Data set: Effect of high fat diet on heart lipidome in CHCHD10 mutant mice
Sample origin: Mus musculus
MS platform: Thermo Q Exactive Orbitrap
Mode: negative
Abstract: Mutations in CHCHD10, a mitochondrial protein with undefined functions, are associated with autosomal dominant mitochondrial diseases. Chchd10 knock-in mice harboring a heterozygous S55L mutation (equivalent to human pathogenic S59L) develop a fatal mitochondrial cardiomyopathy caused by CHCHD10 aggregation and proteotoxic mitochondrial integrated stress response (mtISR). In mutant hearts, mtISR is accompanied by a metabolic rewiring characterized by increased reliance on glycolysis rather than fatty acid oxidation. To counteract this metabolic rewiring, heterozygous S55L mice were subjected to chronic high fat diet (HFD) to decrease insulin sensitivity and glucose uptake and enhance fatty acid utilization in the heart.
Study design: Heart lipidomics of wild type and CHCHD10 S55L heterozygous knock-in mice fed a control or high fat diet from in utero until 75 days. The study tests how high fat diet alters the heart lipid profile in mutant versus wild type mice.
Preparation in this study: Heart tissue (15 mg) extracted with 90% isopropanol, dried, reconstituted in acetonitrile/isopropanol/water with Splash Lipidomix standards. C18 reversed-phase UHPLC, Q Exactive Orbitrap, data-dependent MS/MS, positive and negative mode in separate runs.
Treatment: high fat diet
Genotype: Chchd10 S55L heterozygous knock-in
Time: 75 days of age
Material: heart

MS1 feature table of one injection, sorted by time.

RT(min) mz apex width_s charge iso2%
23.92 778.5768 3.2e4 16 - -
24.06 1012.0432 3.9e4 10 1 -
24.08 492.1096 6.8e4 14 1 109
24.12 956.8673 3.8e4 10 1 -
24.14 1486.1662 1.0e5 10 1 57
24.14 734.0488 6.8e4 103 - -
24.14 930.8517 6.7e4 8 1 -
24.14 737.0429 4.9e4 119 - -
24.16 904.8357 4.6e4 10 1 -
24.24 736.0456 7.4e4 120 - -
24.24 338.1977 3.4e4 111 - -
24.24 857.6765 3.3e4 7 1 -
24.26 723.4796 5.9e4 13 2 -
24.38 494.1063 8.4e4 10 1 43
24.38 492.1097 7.5e4 10 1 -
24.38 396.1465 5.7e4 7 - -
24.38 410.1625 5.0e4 7 - -
24.38 393.1724 3.2e4 10 - -
24.40 424.1783 3.7e4 8 - -
24.44 932.8672 4.3e4 11 1 -
24.46 958.8826 4.3e4 11 1 -
24.48 451.2925 5.3e4 129 - -
24.48 221.8427 4.2e4 112 - -
24.48 225.0078 3.2e4 18 - -
24.50 724.4862 5.2e4 13 2 -
24.50 367.9069 3.2e4 19 - -
24.52 254.0649 1.5e5 18 1 -
24.54 361.1637 7.6e4 16 1 -
24.54 723.4794 5.4e4 10 2 -
24.54 885.5513 4.7e4 17 - -
24.54 746.5148 4.1e4 57 - -
24.54 395.1438 3.3e4 10 - -
24.56 271.0551 2.4e5 14 1 -
24.56 378.1538 8.4e4 14 - -
24.56 706.9403 6.2e4 13 1 -
24.56 929.7834 3.5e4 8 1 -
24.66 1465.9708 3.3e5 282 1 -
24.72 396.1465 7.6e4 11 1 -
24.82 219.8456 5.7e4 104 - -
24.86 735.0447 1.4e5 119 - -
24.88 733.0500 6.5e4 82 - -
24.90 255.8225 8.4e4 107 - -
24.90 259.8163 3.6e4 101 - -
24.94 257.8196 8.8e4 101 - -
24.98 854.5934 1.1e5 12 1 26
24.98 878.5935 6.0e4 5 1 -
24.98 802.5623 4.2e4 7 - -
24.98 850.5621 4.0e4 6 - -
24.98 747.5196 3.7e4 11 - -
25.06 243.8996 4.0e4 79 - -
25.18 497.1682 4.1e4 163 - -
25.18 347.0602 3.9e4 99 - -
25.36 410.1626 1.3e5 140 1 -
25.38 382.1313 4.7e4 138 - -
25.40 299.8665 4.9e4 151 - -
25.42 396.1468 1.5e5 138 1 -
25.42 297.8695 5.6e4 145 - -
25.44 261.8928 3.8e4 156 - -
25.46 492.1100 1.9e5 121 - -
25.52 1190.0642 4.3e4 8 1 40
25.62 481.1243 3.3e4 122 - -
25.64 493.1126 5.1e4 120 - -
25.70 494.1067 2.2e5 139 1 -
25.72 424.1785 9.5e4 138 - -
25.74 495.1398 3.6e4 122 - -
25.89 1258.1274 1.5e5 10 1 57
26.01 496.1031 1.1e5 138 - -
26.15 407.1881 6.1e4 143 - -
26.25 379.1569 8.4e4 144 - -
26.27 1326.1907 4.0e4 9 1 45
26.27 231.9437 3.4e4 116 - -
26.67 636.8802 4.1e4 144 - -
26.92 296.0628 4.5e4 142 - -
26.92 461.1602 3.3e4 129 - -
26.98 393.1726 8.2e4 144 - -
26.98 635.8835 5.9e4 144 - -
27.04 633.8867 6.2e4 145 - -
27.13 634.8828 1.2e5 146 - -
27.17 632.8876 5.6e4 145 - -
27.30 316.9099 4.1e4 13 - -
27.32 269.0439 5.7e4 138 - -
27.32 384.8978 4.1e4 13 - -
27.36 322.0526 5.2e4 95 - -
27.36 341.1096 5.0e4 14 - -
27.36 299.9197 5.0e4 20 - -
27.36 486.9050 4.5e4 6 - -
27.36 418.9175 3.5e4 5 - -
27.36 350.9289 3.3e4 80 - -
27.36 475.0190 3.3e4 70 - -
27.38 435.8949 7.4e4 12 - -
27.38 526.0154 7.0e4 7 1 -
27.38 622.8800 6.9e4 6 - -
27.38 554.8920 6.1e4 5 - -
27.38 595.8606 6.1e4 6 - -
27.38 458.0282 6.0e4 10 1 -
27.38 527.8727 5.9e4 5 - -
27.38 390.0403 5.5e4 9 - -
27.38 387.1154 5.2e4 16 - -
27.38 690.8666 5.2e4 6 - -
27.38 663.8489 4.8e4 7 - -
27.38 459.8853 3.6e4 5 - -
27.40 605.8904 2.8e5 7 1 -
27.40 537.9023 2.5e5 9 1 -
27.40 673.8781 2.3e5 7 - -
27.40 469.9139 2.2e5 9 1 -
27.40 741.8652 1.9e5 7 - -
27.40 578.8703 1.6e5 9 - -
27.40 333.9388 1.4e5 11 - -
27.40 646.8584 1.4e5 9 - -
27.40 401.9262 1.4e5 10 - -
27.40 510.8824 1.3e5 10 - -
27.40 877.8391 1.1e5 7 - -
27.40 367.9072 9.3e4 12 - -
27.40 503.8824 9.2e4 10 - -
27.40 442.8949 8.3e4 10 - -
27.40 306.9197 6.9e4 11 - -
27.40 594.0031 6.8e4 9 1 -
27.40 265.9512 6.6e4 13 - -
27.40 661.9910 6.1e4 6 - -
27.40 374.9072 5.6e4 11 - -
27.40 797.9665 5.4e4 6 - -
27.40 639.8578 5.4e4 7 - -
27.40 731.8363 5.4e4 6 - -
27.40 580.8673 5.3e4 9 - -
27.40 729.9787 5.1e4 7 - -
27.40 238.9323 4.7e4 11 - -
27.40 799.8243 4.1e4 9 - -
27.40 865.9542 4.1e4 5 - -
27.40 867.8096 3.8e4 9 - -
27.40 784.8311 3.5e4 7 - -
27.40 705.9450 3.4e4 37 - -
27.40 826.8439 3.4e4 5 - -
27.40 648.8560 3.3e4 9 - -
27.42 860.8497 3.1e5 6 1 -
27.42 235.9264 2.3e5 7 1 -
27.42 249.9786 2.2e5 9 - -
27.42 928.8378 2.1e5 6 1 -
27.42 809.8519 1.5e5 7 - -
27.42 996.8251 1.4e5 5 - -
27.42 714.8456 1.2e5 7 - -
27.42 439.8893 1.1e5 7 - -
27.42 507.8766 1.1e5 5 - -
27.42 575.8645 9.3e4 5 - -
27.42 782.8339 9.3e4 10 - -
27.42 643.8520 9.2e4 5 - -
27.42 371.9015 8.9e4 6 - -
27.42 711.8392 7.9e4 5 - -
27.42 1064.8132 7.6e4 5 - -
27.42 850.8218 7.1e4 10 1 31
27.42 706.9408 6.6e4 66 1 36
27.42 779.8271 6.2e4 5 - -
27.42 918.8106 5.8e4 9 1 -
27.42 617.8528 5.8e4 7 - -
27.42 571.8695 5.7e4 9 - -
27.42 718.8578 5.5e4 6 - -
27.42 594.8446 4.7e4 5 - -
27.42 1148.7744 4.4e4 5 - -
27.42 847.8147 4.3e4 5 - -
27.42 1132.7996 4.3e4 6 - -
27.42 707.8448 3.9e4 7 - -
27.42 1097.7779 3.6e4 6 - -
27.42 716.8436 3.5e4 7 - -
27.42 512.8794 3.4e4 9 - -
27.42 734.8300 3.3e4 5 - -
27.42 394.8915 3.2e4 6 - -
27.44 536.8852 4.0e5 10 - -
27.44 672.8609 3.9e5 9 - -
27.44 740.8484 3.7e5 7 - -
27.44 468.8976 2.8e5 9 1 -
27.44 808.8361 2.6e5 7 - -
27.44 876.8243 2.1e5 7 - -
27.44 944.8117 1.4e5 6 1 -
27.44 514.8942 1.1e5 9 - -
27.44 824.8099 1.1e5 6 - -
27.44 1012.7989 1.1e5 6 1 -
27.44 621.8638 9.8e4 9 - -
27.44 582.8818 9.0e4 7 - -
27.44 757.8389 8.4e4 9 - -
27.44 553.8759 8.1e4 12 - -
27.44 650.8690 7.4e4 6 - -
27.44 825.8263 7.3e4 7 - -
27.44 446.9069 6.3e4 9 - -
27.44 1080.7878 6.1e4 5 1 -
27.44 893.8141 5.6e4 7 - -
27.44 730.8216 5.6e4 5 - -
27.44 662.8322 5.2e4 5 - -
27.44 685.8405 4.9e4 6 - -
27.44 485.8881 4.8e4 12 - -
27.44 532.8670 4.7e4 9 - -
27.44 1028.7753 4.2e4 6 1 -
27.44 598.8560 4.1e4 7 - -
27.44 786.8448 4.1e4 5 - -
27.44 674.8573 4.1e4 6 - -
27.44 753.8272 3.8e4 6 - -
27.44 362.9413 3.8e4 5 - -
27.44 902.8373 3.6e4 9 - -
27.44 1002.7749 3.6e4 9 1 -
27.44 828.8360 3.5e4 6 - -
27.44 668.8421 3.3e4 6 - -
27.44 538.8852 3.3e4 7 - -
